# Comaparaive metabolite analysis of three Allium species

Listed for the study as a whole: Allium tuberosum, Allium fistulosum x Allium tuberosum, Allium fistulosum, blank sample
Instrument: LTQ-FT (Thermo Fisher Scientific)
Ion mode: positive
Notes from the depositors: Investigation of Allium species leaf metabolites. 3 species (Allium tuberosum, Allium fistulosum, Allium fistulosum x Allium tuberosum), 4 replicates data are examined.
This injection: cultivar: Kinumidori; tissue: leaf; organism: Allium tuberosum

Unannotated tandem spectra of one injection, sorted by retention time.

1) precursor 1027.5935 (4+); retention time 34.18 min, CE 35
over 25% at m/z 900.499, 1238.526, 1205.573, 1403.659, 951.141, 964.553, 963.784, 1413.901, 916.391, 1237.895.

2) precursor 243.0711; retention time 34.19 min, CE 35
over 25% at m/z 201.838, 225.200.
5 to 25% at m/z 183.153, 211.148, 197.023.
up to 5% at m/z 211.802, 231.258, 142.950, 133.137, 204.978.

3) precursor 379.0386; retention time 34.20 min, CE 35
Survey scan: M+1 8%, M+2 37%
over 25% at m/z 311.003, 309.984.

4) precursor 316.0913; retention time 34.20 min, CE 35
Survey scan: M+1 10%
over 25% at m/z 297.275, 298.305, 275.034.
5 to 25% at m/z 270.129, 280.302, 274.016, 279.249, 306.133, 256.238, 242.183.

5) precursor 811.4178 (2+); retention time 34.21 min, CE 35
over 25% at m/z 736.382, 737.062, 680.059, 788.146, 1164.527.
5 to 25% at m/z 666.133, 722.662, 1165.590, 1065.478, 681.020.

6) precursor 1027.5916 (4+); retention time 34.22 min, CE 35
over 25% at m/z 998.507, 1256.710, 1104.683, 1007.298, 1209.113, 780.760, 869.819, 1348.216, 1000.917, 1134.740.

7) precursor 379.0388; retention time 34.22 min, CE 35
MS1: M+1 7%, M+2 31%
over 25% at m/z 310.958, 309.992.

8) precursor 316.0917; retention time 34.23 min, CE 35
over 25% at m/z 297.298, 298.286, 260.923, 275.154.
5 to 25% at m/z 166.076, 280.226, 273.180, 269.744, 279.135, 138.038.

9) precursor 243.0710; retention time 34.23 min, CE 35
over 25% at m/z 202.010, 225.198, 235.101, 234.233.
5 to 25% at m/z 235.749, 222.096, 77.058, 215.229, 212.117, 197.062.

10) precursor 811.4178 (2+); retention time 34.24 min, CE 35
over 25% at m/z 737.017, 736.309, 679.885, 680.553, 788.141, 1164.578.
5 to 25% at m/z 722.638, 666.050, 1165.583, 1065.496.

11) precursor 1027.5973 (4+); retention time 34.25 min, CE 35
over 25% at m/z 1256.679, 789.203, 1104.117, 1135.406, 864.450, 985.611, 732.693, 1209.896.
5 to 25% at m/z 1004.831, 869.973.

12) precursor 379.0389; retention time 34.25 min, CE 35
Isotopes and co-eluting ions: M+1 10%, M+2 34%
over 25% at m/z 310.967, 309.974.

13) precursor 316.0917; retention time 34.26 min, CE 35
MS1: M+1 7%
over 25% at m/z 298.190, 260.902, 275.078, 297.190, 273.253.
5 to 25% at m/z 279.142, 287.933, 249.069, 293.793, 300.009.

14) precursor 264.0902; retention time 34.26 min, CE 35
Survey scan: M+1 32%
over 25% at m/z 249.061.
up to 5% at m/z 247.919, 235.861, 246.266, 217.991, 180.054, 259.993, 251.040.

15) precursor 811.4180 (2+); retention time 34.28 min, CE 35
over 25% at m/z 736.556, 680.100.
5 to 25% at m/z 737.487, 788.115, 1164.529, 666.092, 722.610, 1165.527, 1065.449, 801.750.

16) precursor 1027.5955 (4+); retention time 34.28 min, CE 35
over 25% at m/z 1256.555, 789.781, 1011.629, 1206.775, 1190.877, 995.674, 1135.253, 1047.992, 820.771, 902.134.

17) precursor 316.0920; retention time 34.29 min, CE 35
over 25% at m/z 297.273, 298.245, 260.944, 259.839, 275.076, 300.341, 307.093, 274.210, 288.272.
5 to 25% at m/z 147.138.

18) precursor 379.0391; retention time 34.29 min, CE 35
over 25% at m/z 310.941, 309.960.

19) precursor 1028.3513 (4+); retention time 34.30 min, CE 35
over 25% at m/z 891.861, 1256.804, 950.801, 1163.409, 1104.275, 1164.118, 1007.342, 1207.915, 1135.539, 920.346.

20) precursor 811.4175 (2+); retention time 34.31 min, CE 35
over 25% at m/z 736.572, 680.491.
5 to 25% at m/z 679.818, 737.530, 788.763, 1164.583, 666.081, 1165.574, 787.870, 793.538.

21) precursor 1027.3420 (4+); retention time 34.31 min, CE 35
over 25% at m/z 1257.064, 1154.315, 1126.192, 988.018, 1057.774, 788.755, 780.467, 1011.473, 836.146, 1104.158.

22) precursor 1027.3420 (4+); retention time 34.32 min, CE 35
over 25% at m/z 998.526, 1268.509, 965.281, 982.668, 892.882, 1312.843, 962.458, 699.781.
5 to 25% at m/z 956.969, 551.418.

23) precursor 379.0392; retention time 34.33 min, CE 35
over 25% at m/z 310.970, 310.038.

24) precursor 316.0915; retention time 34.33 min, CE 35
over 25% at m/z 298.224, 280.350.
5 to 25% at m/z 297.076.
up to 5% at m/z 270.002, 245.308, 273.107, 268.158, 258.043, 288.304, 238.957.

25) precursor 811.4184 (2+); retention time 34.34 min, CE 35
over 25% at m/z 737.041, 736.281, 680.507, 679.809.
5 to 25% at m/z 1164.460, 788.556, 666.047, 787.811, 1165.459, 793.246.

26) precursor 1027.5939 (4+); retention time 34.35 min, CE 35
over 25% at m/z 1007.792, 1048.068, 900.849, 690.008, 950.563, 1269.604, 1247.502, 557.486, 1163.522, 1257.060.

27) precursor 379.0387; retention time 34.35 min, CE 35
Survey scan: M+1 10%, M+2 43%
over 25% at m/z 310.963, 309.996.

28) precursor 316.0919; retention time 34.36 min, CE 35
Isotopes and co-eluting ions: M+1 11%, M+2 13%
over 25% at m/z 298.243, 280.257.
5 to 25% at m/z 262.330.
up to 5% at m/z 233.270, 251.231, 268.312, 250.190, 151.112, 109.046, 137.092.

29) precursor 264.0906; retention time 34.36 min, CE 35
over 25% at m/z 249.063.
up to 5% at m/z 246.304, 251.122, 248.095, 235.925, 217.922, 236.932, 179.947, 250.009.

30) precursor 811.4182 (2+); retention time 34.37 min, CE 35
over 25% at m/z 736.565, 680.119.
5 to 25% at m/z 788.121, 737.497, 1164.556, 722.597, 666.048, 1165.565, 793.617, 681.071.

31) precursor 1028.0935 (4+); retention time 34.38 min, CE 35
over 25% at m/z 1104.801, 1163.803, 1154.837, 864.775, 892.127, 951.497, 1103.923, 1256.079, 1007.632, 1162.989.

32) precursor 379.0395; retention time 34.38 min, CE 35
over 25% at m/z 310.982, 309.951.

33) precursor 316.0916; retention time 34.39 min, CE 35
over 25% at m/z 298.255, 280.204.
up to 5% at m/z 262.272, 263.322, 268.325, 245.218, 221.221, 251.148, 233.221, 239.250.

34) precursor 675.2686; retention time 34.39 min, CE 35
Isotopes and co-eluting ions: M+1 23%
over 25% at m/z 644.289, 657.300, 645.301, 643.299, 658.288.
5 to 25% at m/z 616.250, 646.292, 557.355.
up to 5% at m/z 617.389, 630.208.

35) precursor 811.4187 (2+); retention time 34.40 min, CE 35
over 25% at m/z 736.606, 680.091.
5 to 25% at m/z 788.092, 1164.520, 737.545, 1165.521, 681.057, 666.645, 793.268, 1065.503.

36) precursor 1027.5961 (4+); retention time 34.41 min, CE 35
over 25% at m/z 1256.807, 1007.101, 1135.061, 1003.191, 963.167, 950.146, 891.429, 838.302, 1247.417, 920.150.

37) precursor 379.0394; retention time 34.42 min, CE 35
over 25% at m/z 310.981, 309.998.

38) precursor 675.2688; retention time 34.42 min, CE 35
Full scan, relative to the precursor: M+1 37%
over 25% at m/z 644.295, 657.267, 645.282, 643.280, 658.363.
5 to 25% at m/z 616.228, 646.329.
up to 5% at m/z 557.128, 617.357, 497.273.

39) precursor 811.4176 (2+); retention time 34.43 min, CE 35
over 25% at m/z 736.588, 680.565, 679.835.
5 to 25% at m/z 737.479, 1164.541, 666.029, 788.565, 722.589, 1165.575, 787.817.

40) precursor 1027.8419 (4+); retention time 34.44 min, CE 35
over 25% at m/z 993.954, 832.959, 998.835, 1010.146, 1256.412, 1015.518, 970.008, 981.733, 1163.724, 1533.007.

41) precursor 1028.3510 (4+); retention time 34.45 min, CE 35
over 25% at m/z 1104.465, 1256.820, 892.120, 1163.402, 951.555, 1007.237, 1164.298, 900.822, 950.729, 891.318.

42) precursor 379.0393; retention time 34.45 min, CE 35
over 25% at m/z 311.031, 310.141.

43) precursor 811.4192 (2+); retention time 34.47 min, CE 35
over 25% at m/z 737.029, 736.274, 680.055, 1164.522.
5 to 25% at m/z 666.068, 787.890, 722.641, 788.593, 1165.555, 681.071.

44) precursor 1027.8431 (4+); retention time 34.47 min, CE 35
over 25% at m/z 994.457, 1011.939, 1256.454, 1042.662, 1132.550, 1218.405, 954.318, 985.464, 998.712, 764.300.

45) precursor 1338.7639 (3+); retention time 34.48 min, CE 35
over 25% at m/z 1625.519, 1476.691.
5 to 25% at m/z 1624.821, 651.950, 1477.491, 765.187, 1403.501, 1682.115, 489.078.
up to 5% at m/z 1044.191.

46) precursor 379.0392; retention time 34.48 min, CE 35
over 25% at m/z 310.979, 309.952.

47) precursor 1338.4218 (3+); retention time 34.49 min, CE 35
over 25% at m/z 1625.289, 1476.885.
5 to 25% at m/z 1626.032, 652.006, 1403.512, 1476.217, 765.066, 1477.614, 1043.968, 1682.081.

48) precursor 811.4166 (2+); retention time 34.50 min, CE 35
over 25% at m/z 736.582, 680.071.
5 to 25% at m/z 788.172, 737.501, 1164.578, 1165.506, 680.995, 666.493, 665.797, 1065.531.

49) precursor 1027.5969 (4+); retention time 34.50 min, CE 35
over 25% at m/z 993.556, 969.909, 994.269, 989.270, 938.307, 998.308, 913.687, 968.446, 933.661.
5 to 25% at m/z 908.781.

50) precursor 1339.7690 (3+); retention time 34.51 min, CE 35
over 25% at m/z 1625.810, 1477.435.
5 to 25% at m/z 1476.552, 651.950, 765.106, 1403.786, 1682.688.
up to 5% at m/z 489.040, 1402.970, 1044.170.

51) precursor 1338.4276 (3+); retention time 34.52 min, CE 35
over 25% at m/z 1476.652, 1248.752, 1625.003, 1736.233, 1256.298.
5 to 25% at m/z 1616.677, 1320.544, 990.917, 1353.651, 1566.661.

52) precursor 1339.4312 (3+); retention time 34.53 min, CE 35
over 25% at m/z 1625.260, 1625.942, 1476.834.
5 to 25% at m/z 1477.514, 1403.412, 765.060, 652.060, 1476.190, 1681.802, 1044.079.

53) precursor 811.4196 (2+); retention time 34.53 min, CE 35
over 25% at m/z 736.595, 680.086.
5 to 25% at m/z 737.486, 1164.579, 788.625, 666.109, 1165.561, 787.850, 723.115, 801.787.

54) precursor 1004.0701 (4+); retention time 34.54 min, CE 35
over 25% at m/z 1084.178, 984.715, 1121.629.
5 to 25% at m/z 1083.511, 765.033, 1175.928, 1198.830, 652.066, 1064.431, 1113.980.

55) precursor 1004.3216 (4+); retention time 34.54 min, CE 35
over 25% at m/z 1083.590, 1121.314, 984.488, 1113.468, 1175.675, 765.087.
5 to 25% at m/z 1198.679, 1064.055, 990.573, 1044.093.

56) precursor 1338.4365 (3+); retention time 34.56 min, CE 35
over 25% at m/z 1625.369, 1476.935, 1476.237.
5 to 25% at m/z 651.931, 1626.057, 1198.911, 765.040, 1681.930, 1121.448, 1403.046.

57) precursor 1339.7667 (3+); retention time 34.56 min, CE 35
over 25% at m/z 1625.982, 1477.075, 1625.208.
5 to 25% at m/z 652.069, 1682.169, 1476.380, 765.077, 1403.507, 1477.891, 1044.151.

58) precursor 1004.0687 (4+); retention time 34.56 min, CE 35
over 25% at m/z 1083.840, 1175.903, 984.523, 765.068.
5 to 25% at m/z 1121.516, 1199.042, 652.204, 1084.639, 935.796, 1064.475.

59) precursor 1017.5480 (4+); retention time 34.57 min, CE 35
over 25% at m/z 988.792.
5 to 25% at m/z 990.828, 960.354, 984.253, 971.272, 921.460, 1199.338, 1064.437, 865.161, 1114.286.

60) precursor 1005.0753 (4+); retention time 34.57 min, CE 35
over 25% at m/z 1084.103, 984.828, 1121.798, 765.154.
5 to 25% at m/z 1176.116, 652.074, 1083.431, 935.709, 1199.213, 902.786.
